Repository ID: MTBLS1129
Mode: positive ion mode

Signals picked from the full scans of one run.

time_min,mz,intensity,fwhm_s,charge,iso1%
1.83,271.916,2.4e3,4,-,-
1.83,218.977,2.4e3,5,-,-
1.83,173.930,2.2e3,77,-,-
1.84,192.067,4.6e3,3,-,-
1.84,258.130,3.2e3,9,-,-
1.84,209.092,2.5e3,3,-,-
1.85,239.966,4.8e3,3,1,24
1.85,239.969,4.5e3,4,1,26
1.85,603.258,2.4e3,2,1,33
1.86,100.076,9.9e3,2,1,6
1.86,351.165,3.8e3,2,2,38
1.87,668.031,1.2e4,2,-,-
1.87,334.518,7.9e3,2,-,-
1.87,278.071,5.5e3,2,-,-
1.87,652.057,4.9e3,2,-,-
1.87,367.560,2.6e3,2,2,42
1.87,327.060,1.8e4,2,2,22
1.87,542.067,1.7e4,2,1,14
1.87,355.039,1.7e4,2,2,23
1.87,653.112,1.5e4,2,1,20
1.87,136.062,1.4e4,3,-,-
1.87,112.050,1.4e4,3,-,-
1.87,388.012,5.9e3,2,-,-
1.87,338.048,5.4e3,2,2,34
1.87,397.012,5.0e3,3,2,31
1.87,691.063,4.9e3,2,-,-
1.87,383.011,4.3e3,2,-,-
1.87,375.552,3.8e3,2,2,31
1.87,330.059,3.4e3,3,-,-
1.88,268.107,4.8e3,4,-,-
1.88,324.061,3.1e3,2,-,-
1.88,263.354,2.5e3,2,-,-
1.88,420.080,2.3e3,3,-,-
1.88,335.057,6.6e3,2,2,21
1.88,556.004,5.7e3,2,-,-
1.88,518.057,4.9e3,3,1,21
1.88,363.035,4.6e3,2,-,-
1.88,153.040,4.2e3,2,-,-
1.88,354.531,3.9e3,2,-,-
1.88,405.009,2.8e3,2,2,78
1.89,464.080,6.7e3,3,1,17
1.89,517.528,4.1e3,2,-,-
1.89,247.167,3.7e3,3,-,-
1.89,490.570,3.4e3,2,2,45
1.89,707.055,3.3e3,2,-,-
1.89,124.086,2.8e3,6,-,-
1.89,396.003,2.2e3,3,-,-
1.89,992.286,2.2e3,3,2,88
1.89,498.554,1.0e4,2,2,45
1.89,487.578,4.1e3,2,2,41
1.89,506.550,3.0e3,2,-,-
1.89,254.161,2.4e3,2,-,-
1.90,487.039,4.7e3,3,-,-
1.90,468.068,3.5e3,5,2,38
1.90,263.071,1.3e4,3,1,12
1.90,654.095,1.2e4,2,1,21
1.90,346.526,3.3e3,2,-,-
1.90,355.530,2.8e3,2,-,-
1.90,486.285,2.3e3,3,2,51
1.91,149.060,1.7e4,2,1,9
1.91,369.113,1.7e4,2,1,17
1.91,333.990,1.1e4,2,-,-
1.91,91.054,8.4e3,2,-,-
1.91,119.073,7.3e3,2,-,-
1.91,302.001,6.9e3,3,-,-
1.91,279.092,6.1e3,2,-,-
1.91,93.070,5.4e3,2,-,-
1.91,245.061,4.8e3,3,-,-
1.91,77.038,4.5e3,2,-,-
1.91,572.133,4.2e3,1,-,-
1.91,247.128,4.2e3,2,-,-
1.91,210.051,3.5e3,3,-,-
1.91,117.057,2.6e3,2,-,-
1.91,377.050,2.4e3,3,-,-
1.91,267.029,1.3e4,3,-,-
1.91,102.046,9.0e3,2,-,-
1.91,310.176,7.2e3,6,-,-
1.91,204.036,6.7e3,2,1,14
1.91,234.059,5.8e3,3,1,22
1.91,453.066,4.7e3,2,1,23
1.91,352.004,4.2e3,2,-,-
1.91,339.066,4.2e3,3,-,-
1.91,272.021,4.2e3,3,-,-
1.91,391.089,3.4e3,3,-,-
1.91,393.029,2.3e3,3,-,-
1.91,233.552,2.3e3,2,-,-
1.92,491.584,5.5e3,3,2,40
1.92,550.117,5.2e3,2,-,-
1.92,992.294,2.2e3,2,1,54
1.92,439.596,4.1e3,2,-,-
1.92,510.557,3.5e3,2,2,42
1.92,266.073,2.7e3,1,-,-
1.92,458.569,2.2e3,2,-,-
1.93,589.139,7.8e3,2,-,-
1.93,573.143,7.1e3,2,1,18
1.93,314.046,4.0e3,2,-,-
1.93,476.037,3.1e3,2,-,-
1.93,306.053,7.4e3,2,-,-
1.93,462.102,4.5e3,2,1,19
1.93,315.054,2.8e3,2,-,-
1.94,617.199,5.2e3,1,1,25
1.94,459.064,2.8e3,3,-,-
1.94,385.718,2.9e3,2,2,36
1.95,258.130,3.2e3,4,-,-
1.95,308.685,2.7e3,2,-,-
1.95,467.059,2.2e3,2,-,-
1.96,459.598,4.8e3,1,2,37
1.96,401.213,3.8e3,2,-,-
1.96,478.574,3.2e3,2,2,40
1.96,262.083,7.2e3,2,-,-
1.97,447.550,2.3e3,3,-,-
1.97,295.162,4.1e3,2,-,-
1.97,612.075,2.7e3,3,-,-
1.98,574.128,1.2e4,2,-,-
1.98,263.593,1.0e4,2,2,23
1.98,306.542,5.0e3,2,2,31
1.98,314.129,4.7e3,2,-,-
1.98,346.964,3.9e3,2,2,31
1.98,347.216,3.4e3,2,-,-
1.98,271.920,2.7e3,3,-,-
1.98,265.080,6.7e3,2,-,-
1.98,305.086,6.4e3,2,-,-
1.98,590.122,3.1e3,2,-,-
1.99,509.220,7.4e3,2,2,51
1.99,328.697,6.2e3,1,2,36
1.99,520.210,3.8e3,2,2,49
1.99,452.095,2.5e3,3,-,-
1.99,523.223,2.2e3,1,-,-
1.99,487.238,4.6e3,2,2,43
1.99,534.216,2.3e3,2,2,54
1.99,498.232,2.3e3,2,-,-
2.00,364.523,2.4e3,2,-,-
2.01,275.987,2.4e3,4,-,-
2.01,217.104,9.9e3,2,-,-
2.01,364.872,4.9e3,2,-,-
2.02,198.942,1.4e4,2,-,-
2.02,318.878,9.9e3,1,-,-
2.02,77.040,7.9e3,1,-,-
2.02,100.113,7.3e3,1,-,-
2.02,231.907,7.2e3,20,-,-
2.02,280.097,6.2e3,1,-,-
2.02,337.202,5.3e3,1,-,-
2.02,256.949,2.3e3,3,-,-
2.02,279.092,6.3e3,10,-,-
2.02,381.701,3.7e3,2,-,-
2.02,182.985,3.1e3,65,-,-
2.02,669.523,2.7e3,3,-,-
2.02,308.955,2.6e3,17,-,-
2.02,357.076,2.5e3,4,-,-
2.02,241.999,2.4e3,5,-,-
2.02,252.110,2.3e3,6,-,-
2.02,216.083,2.3e3,3,-,-
2.02,557.936,2.2e3,3,3,139
2.03,185.022,1.4e4,84,-,-
2.03,236.070,5.8e3,6,-,-
2.03,558.106,3.0e3,2,3,61
2.03,669.725,2.5e3,3,-,-
2.04,271.913,3.2e3,3,-,-
2.04,315.677,2.5e3,2,2,55
2.04,427.224,1.3e4,2,2,46
2.04,326.142,3.1e3,2,-,-
2.04,236.992,2.9e3,5,-,-
2.04,386.683,2.6e3,2,-,-
2.04,200.996,2.6e3,95,-,-
2.05,241.995,2.8e3,6,-,-
2.05,239.969,6.5e3,6,-,-
2.06,472.240,1.7e4,2,1,21
2.06,282.907,3.0e3,5,-,-
2.06,247.128,6.5e3,2,-,-
2.06,255.598,3.7e3,3,-,-
2.06,137.045,3.3e3,2,-,-
2.06,275.987,2.6e3,7,-,-
2.07,311.124,2.5e3,2,-,-
2.07,276.181,2.6e3,2,-,-
2.07,358.694,2.3e3,2,-,-
2.07,370.210,2.2e3,2,-,-
2.08,295.131,4.4e3,2,-,-
2.08,204.047,2.8e3,7,-,-
2.08,236.986,3.0e3,3,-,-
2.08,434.239,2.3e3,2,2,46
2.08,216.089,2.3e3,5,-,-
2.09,417.712,4.0e3,2,-,-
2.09,271.916,3.4e3,3,-,-
2.09,195.962,3.2e3,33,-,-
2.10,438.716,2.6e3,2,-,-
2.10,403.716,3.6e3,2,2,45
2.11,320.856,3.3e3,2,3,58
2.11,195.122,9.9e3,2,-,-
2.11,233.077,6.8e3,2,-,-
2.11,201.129,3.6e3,2,-,-
2.11,295.524,2.3e3,2,3,77
2.12,424.721,3.4e3,2,-,-
2.12,186.037,2.3e3,4,-,-
2.13,202.013,6.8e3,112,-,-
2.13,449.207,2.6e3,2,-,-
2.13,262.130,2.9e3,2,-,-
2.13,280.160,2.4e3,1,-,-
2.14,230.889,2.6e3,114,-,-
2.14,468.071,2.5e3,3,-,-
2.14,310.175,2.3e3,2,-,-
